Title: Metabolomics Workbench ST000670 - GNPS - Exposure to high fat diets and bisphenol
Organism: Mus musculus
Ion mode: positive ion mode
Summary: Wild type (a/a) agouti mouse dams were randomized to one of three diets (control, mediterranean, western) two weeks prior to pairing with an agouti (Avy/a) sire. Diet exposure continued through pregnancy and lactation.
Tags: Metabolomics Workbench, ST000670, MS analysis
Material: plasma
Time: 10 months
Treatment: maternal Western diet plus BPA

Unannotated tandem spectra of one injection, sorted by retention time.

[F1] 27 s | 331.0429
peak_mz: 319.0933,331.0442,287.0536,305.0647,243.0631,269.0422,225.0525,261.0797,218.9419,318.9171,251.0344,166.9506,217.0867,124.0066,249.0911,200.9468,138.9365,319.1283,249.0526,274.9053,125.1041,164.0193,231.0639,278.2199,319.1837,219.0697
Relative intensity: 999,623,307,207,171,104,83,69,68,56,48,47,44,41,40,38,31,31,27,27,27,23,23,21,21,20

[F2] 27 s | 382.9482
peak_mz: 136.9388,300.9457,331.2096,218.9415,319.0939,284.9697,331.0452,382.9463,202.9679,331.1490,331.0618,287.0533,243.0631,305.0621,120.9658,338.9724,269.0461,331.1101,225.0511,301.1130,294.9947,176.8737,305.0887,347.0219,320.8982,331.1270,157.0326,341.1674
Relative intensity: 999,723,539,533,453,434,393,339,317,284,211,209,183,146,115,108,84,81,80,77,57,53,39,32,32,28,28,25

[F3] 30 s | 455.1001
peak_mz: 453.1665,455.0988
Relative intensity: 999,206

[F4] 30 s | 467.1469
peak_mz: 455.1674,467.1464,455.0987,453.1636,450.1492,394.0895,393.0786,338.0251,406.9531
Relative intensity: 999,225,110,56,52,48,23,21,21

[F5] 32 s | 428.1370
peak_mz: 428.1357,377.2601,376.2070,341.2459,359.2588,368.0002,394.2957,209.1166,323.2396,376.2549,191.1036,254.0612,394.2132,278.0103,346.1645,302.1918,294.1930,195.1186,411.3050,394.1576,389.9824,215.1386,359.2327,172.1239,133.0833,211.1012,411.2881,394.1926
Relative intensity: 999,181,153,128,119,81,80,74,62,35,34,26,24,23,20,19,19,17,17,16,16,16,16,14,13,12,11,11

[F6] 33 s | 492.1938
peak_mz: 454.1710,490.1952,492.1920,490.2777,490.3424,141.0909,233.0912,223.0715,475.2898,486.3614,490.3147,486.2712,57.0364,473.2244,149.0350,457.1642,85.0655,417.1443,147.0192,475.1775,419.2302,235.0870,415.2088,410.1569,151.0303,127.0740,127.0824
Relative intensity: 999,862,849,180,79,75,72,71,69,61,52,52,48,43,41,34,33,32,31,26,24,24,24,24,22,20,20

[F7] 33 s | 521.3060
peak_mz: 521.3084,492.1973,454.1683,490.1958,439.1966,453.1670,490.2852,437.1890,346.0282,410.1649,459.1721,363.1668,438.2024,492.1352,473.2151,461.1169,454.1936,493.4088,492.2589,492.3290,479.3493,161.0731,251.1226,235.0867,492.3106,490.2209,490.2646,490.3397
Relative intensity: 999,167,109,99,62,49,29,28,26,24,22,20,12,10,10,10,10,8,8,8,8,6,6,5,5,5,5,5

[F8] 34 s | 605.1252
peak_mz: 605.1247,603.1260,521.3068,453.1656,191.1543
Relative intensity: 999,661,152,59,14

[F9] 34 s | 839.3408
peak_mz: 453.1671,425.1357,839.3391,605.1263
Relative intensity: 999,233,119,37

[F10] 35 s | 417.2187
peak_mz: 417.2147,119.0848,120.0878,121.0912,135.0792,136.0824,117.0696,137.0845
Relative intensity: 999,969,691,201,67,51,28,24

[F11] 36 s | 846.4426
peak_mz: 415.2093,432.2356,846.4374,119.0852,281.1377,135.0798,397.1993,295.1164,413.8875
Relative intensity: 999,414,223,136,126,54,32,31,21

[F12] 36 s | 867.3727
peak_mz: 453.1649,454.7191,454.5532,454.8792,867.3657,454.0570,455.0552,454.4085,454.0767,454.3788,454.2421,451.7220,454.2885
Relative intensity: 999,370,310,222,187,139,135,124,111,102,87,59,26

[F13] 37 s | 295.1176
peak_mz: 133.0631,277.2143,149.0232,295.1147,151.0747,136.9387,277.2383,97.0260,133.0839,105.0685,57.0684
Relative intensity: 999,322,193,159,156,130,79,70,55,49,36

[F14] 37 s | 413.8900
peak_mz: 397.1978,119.0853,397.2224,133.0608,354.0282,135.0794,295.1132
Relative intensity: 999,238,137,103,52,48,47

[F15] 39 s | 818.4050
peak_mz: 415.2102,432.2367,818.4151,516.3293,387.1873,119.0846,404.2079,281.1369,135.0790,514.3091
Relative intensity: 999,564,204,202,184,126,74,50,36,22

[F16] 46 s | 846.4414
peak_mz: 415.2101,432.2371,846.4415,119.0854,281.1378,135.0799
Relative intensity: 999,318,158,105,80,31

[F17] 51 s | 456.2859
peak_mz: 453.1660,88.1118
Relative intensity: 999,67

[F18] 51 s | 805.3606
peak_mz: 437.1920,805.3646,415.2080,460.2687,391.1622
Relative intensity: 999,247,159,107,69

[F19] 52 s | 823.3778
peak_mz: 437.1922,823.3804,805.3659,455.1655,453.1662,409.1763,454.1693,438.1943,439.1965,391.1618,408.1822,407.1831
Relative intensity: 999,189,182,158,136,128,89,78,54,41,38,32

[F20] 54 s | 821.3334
peak_mz: 437.1933,407.1824,453.1671,616.1755,407.1325,557.1625,423.1550,676.2354
Relative intensity: 999,719,629,293,83,61,41,23

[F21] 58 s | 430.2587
peak_mz: 133.0640,423.1549,251.1265,430.2572,385.2020,415.2111,350.1011,413.1942,398.2065,406.1656,279.1213,281.1360,151.0746,415.2350,377.1424,119.0850,235.1377,349.0958,423.2065,233.1171
Relative intensity: 999,901,658,420,134,125,84,78,49,48,42,41,36,34,31,31,31,28,27,22

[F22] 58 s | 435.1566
peak_mz: 435.1573,423.1555,430.2555,251.1266,133.0642,119.0850,415.2112,418.2191,430.3190,385.2029,413.2231,423.1987,120.0890,283.1416,350.0965,430.3485,406.1562,137.0776,134.0671,233.1176,84.0863,279.1163,261.1139,228.9996
Relative intensity: 999,235,206,130,128,43,41,40,33,31,27,16,15,14,13,11,8,8,8,8,6,6,5,5

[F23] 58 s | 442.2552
peak_mz: 442.2570,119.0848,435.1537,397.1997,263.1268,423.1595,430.2607,135.0784,133.0625,251.1265,247.1294,413.1938,430.2291,187.1057,217.1210,157.0982,199.1151,129.0522,435.2799,430.3280,159.1158,107.0920,117.0668,182.9760,425.3159,438.3181,95.0502,407.3053
Relative intensity: 999,483,439,363,211,100,60,59,41,30,22,22,20,19,19,18,16,14,13,13,13,13,12,12,12,11,11,10

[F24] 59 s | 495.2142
peak_mz: 495.2136,484.3028,184.0718,435.1582,484.3833,185.0763,327.2008,437.2018,461.2187,484.2606,478.2323,477.3141,413.3391,433.1758,467.3171,467.3684
Relative intensity: 999,106,76,37,33,25,14,12,8,8,8,7,6,6,6,5

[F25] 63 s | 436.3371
peak_mz: 397.1991,419.3130,436.3406,263.1257,401.3049,383.2942,355.2155,373.3153,365.2831,397.3129,337.2123,397.3000,359.2925,323.2856,341.2836,149.0206,135.1156,401.2361,319.2609,135.0808,119.0868,163.1489,207.0905,397.2696,355.2934,373.2324,223.1676,161.1296
Relative intensity: 999,809,796,456,248,231,200,150,110,105,104,93,91,86,86,85,83,78,75,72,67,59,56,56,56,54,51,50

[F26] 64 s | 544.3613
peak_mz: 542.3225,184.0726,88.1130,525.1806,542.4168,515.3115,469.1195,524.3088,484.1169,525.4044,542.1924,527.3848,497.2454,527.1863,483.2319,119.0875,327.2027,526.3231,542.2408,457.2893,454.1096,124.9989
Relative intensity: 999,566,141,92,82,81,69,59,48,43,42,41,39,30,29,25,25,25,23,21,21,20

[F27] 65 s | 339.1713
peak_mz: 321.2378,339.1671,283.1061,227.0456,292.9820,114.9616,299.2498,299.2685,177.0085,129.0711,303.2734
Relative intensity: 999,109,99,84,37,29,27,27,26,22,20

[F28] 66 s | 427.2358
peak_mz: 372.3088,427.2325,59.0617,337.1772,159.1148,355.1162,321.2372,313.2338,187.1126,133.0604,227.0507,88.1131,119.0880,302.9135
Relative intensity: 999,333,316,68,55,45,43,41,29,27,27,25,21,21

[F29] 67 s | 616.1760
peak_mz: 616.1749,184.0723,568.3376,557.1605,550.3260,124.9986,556.2761
Relative intensity: 999,316,303,95,26,12,7

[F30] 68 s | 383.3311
peak_mz: 383.3297,318.3036,301.1405,324.2197,279.1591,133.0601,149.0224,249.1119,324.2560,199.0852,307.1794,171.1128,133.0995,283.2638,279.0866,265.1350,256.2525,81.0687,283.2792,276.1108,231.0972,69.0686,256.2622,135.1180,365.2528,149.0370,324.1823,79.0541
Relative intensity: 999,247,220,166,124,73,62,60,52,51,51,28,28,24,24,24,23,20,16,16,15,12,12,11,9,9,9,9

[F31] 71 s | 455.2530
peak_mz: 397.2000,442.3501,59.0616,263.1282,442.2595,435.1541,455.2562,425.3083,435.1788,135.0806,119.0862,207.0847,207.1035
Relative intensity: 999,635,380,281,245,180,130,68,44,33,26,20,20

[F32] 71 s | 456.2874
peak_mz: 456.2854,397.1996,156.1367,442.3528,59.0612,442.3374,442.2606,435.1605,263.1270,414.2813,184.0675,233.1711,435.1417,425.3154,98.0949,60.0829,207.1040,159.1176,439.2854,263.1482
Relative intensity: 999,529,444,251,234,149,106,84,75,55,37,31,28,27,27,26,19,17,14,11

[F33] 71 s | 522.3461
peak_mz: 522.3437,184.0718,516.3038,457.2285,185.0750,186.0763,504.3333,124.9990,311.2565,484.3821,467.3599
Relative intensity: 999,463,373,230,185,124,40,29,24,11,11

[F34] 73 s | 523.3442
peak_mz: 523.3470,184.0732,186.0765,185.0756,440.3555,423.3334,283.1725,187.0807,505.3374,520.3320,273.1501,273.2411,229.2156,124.9994,317.2874,133.0645,86.0939,86.1059,440.2756
Relative intensity: 999,348,277,253,226,131,113,64,39,23,21,17,15,14,13,13,10,9,8

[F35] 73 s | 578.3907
peak_mz: 570.3442,520.3401,184.0728,552.3330,578.3962,185.0768,566.3220,558.2950,186.0775,531.2466,569.3457,507.2460
Relative intensity: 999,465,375,82,62,57,57,38,37,25,23,21

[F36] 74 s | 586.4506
peak_mz: 520.3393,570.3468,586.4503,184.0729,415.2526,552.3340,566.3204,578.3889,133.0856,507.2466,531.2518,502.3224,569.4323,558.2925,578.4042,371.2291,582.3007,578.3030,177.1109
Relative intensity: 999,679,481,406,133,92,86,68,62,53,50,44,39,35,31,28,28,27,25

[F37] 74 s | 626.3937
peak_mz: 544.3384,568.3390,184.0729,626.3920,602.3891,526.3290,550.3321,586.4477,602.3218,570.3489,104.1075
Relative intensity: 999,985,334,91,77,68,54,36,28,27,25

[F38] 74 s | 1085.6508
peak_mz: 1063.6700,1085.6527,544.3383,520.3378,542.3203,566.3210,184.0728
Relative intensity: 999,981,152,119,63,63,40

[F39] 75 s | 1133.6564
peak_mz: 1087.6676,1133.6519,544.3380,590.3206,566.3206,568.3366,184.0728,520.3358,526.3275
Relative intensity: 999,897,292,59,52,39,37,26,21

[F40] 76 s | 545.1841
peak_mz: 184.0729,527.3318,185.0757,104.1075,124.9994,543.5990,105.1105,86.0971
Relative intensity: 999,365,289,142,59,43,35,33

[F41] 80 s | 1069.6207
peak_mz: 544.3384,1069.6251,568.3383,184.0724,520.3369,526.3281,502.3272
Relative intensity: 999,569,133,110,30,26,21

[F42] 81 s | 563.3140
peak_mz: 526.2903,385.2726,508.2808,563.3116,104.1069,479.1862,343.1923,544.3411,497.1970,354.2768,467.2712,240.0986,184.0715
Relative intensity: 999,343,153,112,86,66,61,47,46,35,30,27,24

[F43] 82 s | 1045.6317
peak_mz: 544.3400,520.3394,1045.6251,1039.6713,184.0722,526.3298,502.3266
Relative intensity: 999,719,699,457,26,26,23

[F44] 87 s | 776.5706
peak_mz: 776.5710,732.5436,591.3567,547.3314,133.0849,177.1107,759.5461,774.0845,221.1374,503.3067,89.0599
Relative intensity: 999,206,122,45,32,22,16,7,6,6,6

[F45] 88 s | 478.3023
peak_mz: 337.2737,460.2812,306.2789,263.2373,417.2383,62.0617
Relative intensity: 999,337,90,39,28,24

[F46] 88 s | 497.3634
peak_mz: 184.0732,185.0759,479.3317,124.9993,478.2919
Relative intensity: 999,307,73,38,31

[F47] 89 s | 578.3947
peak_mz: 520.3400,184.0727,518.3194,502.3290,578.3923,459.2478,561.2772
Relative intensity: 999,300,261,102,77,51,20

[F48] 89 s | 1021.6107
peak_mz: 1015.6713,520.3378,496.3380,1021.6238,518.3225,519.3247
Relative intensity: 999,180,85,50,40,32

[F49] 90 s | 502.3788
peak_mz: 361.2737,443.2734,485.3458,484.2805,313.2740,359.2059,330.2780,319.2815,291.2305,287.2362,203.1799,119.0858,165.0903,269.2252,485.2862,133.0852,189.1624,216.0620,247.2032,441.2357,62.0613,133.0977,177.1090,104.1076,131.0837,459.2520,89.0608,157.0981
Relative intensity: 999,672,541,537,237,200,117,115,94,93,71,59,58,53,52,51,48,47,43,36,36,36,34,31,30,30,24,23

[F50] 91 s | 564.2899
peak_mz: 496.3380,184.0728,547.2689,119.0850,564.2951,554.3940,478.3309,133.0648,413.1951,279.1221
Relative intensity: 999,314,307,139,116,82,58,39,36,28

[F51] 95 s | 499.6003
peak_mz: 184.0728,124.9995,313.2736,478.3277,186.0777,496.3398,185.0756,481.3370,104.1072,419.2531,187.0795
Relative intensity: 999,136,119,97,95,86,82,74,51,24,24
